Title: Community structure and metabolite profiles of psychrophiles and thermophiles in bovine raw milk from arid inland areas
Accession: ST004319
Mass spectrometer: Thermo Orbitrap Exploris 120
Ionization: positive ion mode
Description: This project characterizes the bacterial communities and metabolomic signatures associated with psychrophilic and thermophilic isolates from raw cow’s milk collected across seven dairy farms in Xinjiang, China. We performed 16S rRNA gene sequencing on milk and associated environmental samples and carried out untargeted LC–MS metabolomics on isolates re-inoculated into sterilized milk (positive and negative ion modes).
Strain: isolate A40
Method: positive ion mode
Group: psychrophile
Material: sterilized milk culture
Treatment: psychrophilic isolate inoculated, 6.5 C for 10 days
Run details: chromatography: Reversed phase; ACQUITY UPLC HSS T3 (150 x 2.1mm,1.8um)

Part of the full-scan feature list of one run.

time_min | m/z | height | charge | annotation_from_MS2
6.24 | 269.2117 | 3.1e6 | 1 |
6.24 | 338.3210 | 9.7e5 | - |
6.25 | 369.1826 | 4.8e5 | 1 |
6.25 | 391.1655 | 4.7e5 | - |
6.25 | 197.0965 | 3.9e5 | - |
6.25 | 374.3632 | 7.1e5 | 1 |
6.26 | 306.2433 | 1.6e6 | 1 | C19H32NO2+
6.27 | 314.3423 | 3.0e6 | 1 |
6.27 | 813.6857 | 1.0e6 | - | SM 42:2;O2, C47H93N2O6P [M+H]+
6.27 | 338.3424 | 1.5e8 | 1 | C22H44NO+
6.27 | 787.6698 | 4.2e5 | - |
6.27 | 322.3188 | 3.9e5 | - |
6.28 | 110.0201 | 1.1e6 | - |
6.29 | 253.1803 | 3.5e6 | 1 | C15H25O3+
6.29 | 197.1176 | 6.9e5 | - | C11H17O3+
6.29 | 379.3366 | 5.9e5 | - | C28H43+
6.30 | 200.2013 | 2.8e6 | 1 |
6.30 | 321.3158 | 1.5e6 | - | C22H41O+
6.30 | 341.3515 | 4.0e5 | - |
6.30 | 356.3524 | 3.8e5 | 1 |
6.30 | 814.6888 | 5.5e5 | - |
6.30 | 342.3372 | 5.8e5 | 1 |
6.32 | 675.6772 | 4.1e5 | - |
6.32 | 413.3790 | 3.8e5 | 1 |
6.32 | 223.9888 | 8.1e5 | - |
6.34 | 540.4268 | 4.6e6 | 1 | C31H58NO6+
6.34 | 270.3160 | 1.2e6 | 1 | C18H40N+
6.34 | 908.4698 | 9.5e5 | 1 |
6.34 | 886.4885 | 5.2e5 | 1 |
6.34 | 315.1962 | 1.1e6 | 1 | 1,4a-dimethyl-9-oxo-7-propan-2-yl-3,4,10,10a-tetrahydro-2H-phenanthrene-1-carboxylic acid, C20H26O3 [M+H]+
6.35 | 577.5198 | 3.8e5 | - |
6.37 | 327.0791 | 4.1e5 | - |
6.37 | 459.3565 | 7.3e5 | 1 |
6.38 | 284.3317 | 8.7e6 | 1 |
6.39 | 334.2751 | 1.2e6 | 1 |
6.39 | 374.2671 | 3.9e5 | 1 |
6.40 | 399.3594 | 1.4e6 | 1 |
6.41 | 398.3408 | 4.6e5 | - |
6.41 | 476.2990 | 2.4e6 | 1 |
6.41 | 409.2022 | 3.7e5 | 1 |
6.43 | 251.2010 | 1.0e6 | 1 | C16H27O2+
6.43 | 269.2118 | 5.1e5 | - | C16H29O3+
6.44 | 284.2954 | 9.2e6 | 1 |
6.44 | 298.3475 | 5.9e6 | 1 | C20H44N+
6.45 | 312.3632 | 8.6e5 | - | C21H46N+
6.47 | 111.0204 | 8.4e5 | - |
6.51 | 311.1650 | 4.6e5 | 1 | C20H23O3+
6.52 | 235.1698 | 5.7e6 | 1 |
6.53 | 204.1387 | 1.1e6 | 1 |
6.53 | 326.3789 | 6.3e5 | 1 |
6.54 | 249.1855 | 2.5e6 | 1 | C16H25O2+
6.55 | 468.4421 | 1.3e7 | 1 |
6.55 | 312.2541 | 1.3e6 | 1 | C18H34NO3+
6.55 | 512.4684 | 9.3e5 | 1 | C31H62NO4+
6.55 | 271.2275 | 4.5e5 | 1 |
6.55 | 545.1510 | 4.2e5 | 1 |
6.58 | 316.2852 | 9.1e5 | 1 |
6.58 | 883.3589 | 5.5e5 | 1 |
6.58 | 878.4033 | 6.1e5 | 1 |
6.61 | 346.3111 | 4.8e5 | 1 |
6.62 | 365.1367 | 4.9e6 | 1 |
6.62 | 163.0756 | 1.2e6 | 1 | C10H11O2+
6.62 | 343.1546 | 5.3e5 | 1 |
6.63 | 414.3588 | 9.4e5 | 1 | C24H48NO4+
6.64 | 221.1540 | 4.5e5 | - |
6.64 | 399.2516 | 3.7e5 | 1 |
6.64 | 457.2877 | 8.5e5 | 1 |
6.65 | 479.2695 | 4.7e5 | 1 |
6.66 | 368.4258 | 7.0e5 | 1 |
6.66 | 372.3480 | 5.8e5 | - |
6.67 | 310.3112 | 7.9e6 | 1 |
6.67 | 969.3964 | 7.2e5 | 1 |
6.67 | 964.4402 | 5.9e5 | 1 |
6.67 | 396.4209 | 5.7e5 | 1 |
6.67 | 521.1182 | 3.7e5 | - |
6.67 | 554.4431 | 7.8e5 | 1 | C32H60NO6+
6.68 | 219.1748 | 1.4e6 | 1 | C15H23O+
6.69 | 111.0204 | 1.1e6 | - |
6.70 | 568.4584 | 4.1e6 | 1 | C33H62NO6+
6.70 | 266.2484 | 6.6e5 | 1 |
6.72 | 406.2808 | 2.4e6 | 1 |
6.72 | 378.2496 | 1.8e6 | 1 |
6.72 | 259.1545 | 1.3e6 | 1 | C13H23O5+
6.72 | 409.3839 | 7.6e5 | - | C30H49+
6.72 | 743.4197 | 7.1e5 | 1 |
6.72 | 397.3836 | 6.8e5 | - |
6.72 | 185.0811 | 5.1e5 | - |
6.72 | 203.1798 | 4.0e5 | - |
6.73 | 383.2049 | 2.6e7 | 1 |
6.73 | 361.2230 | 9.0e6 | 1 | Tributyl citrate, C18H32O7 [M+H]+
6.73 | 297.2430 | 5.2e5 | - |
6.73 | 612.1623 | 9.5e5 | - |
6.73 | 279.2323 | 5.6e5 | 1 |
6.73 | 248.1481 | 5.2e5 | 2 |
6.74 | 445.3685 | 4.2e5 | - |
6.76 | 312.3632 | 1.9e6 | 1 | C21H46N+
6.76 | 575.5045 | 1.4e6 | - | C37H67O4+
6.76 | 697.4811 | 3.7e6 | 1 |
6.76 | 613.1643 | 6.4e5 | - |
6.76 | 614.1600 | 5.6e5 | - |
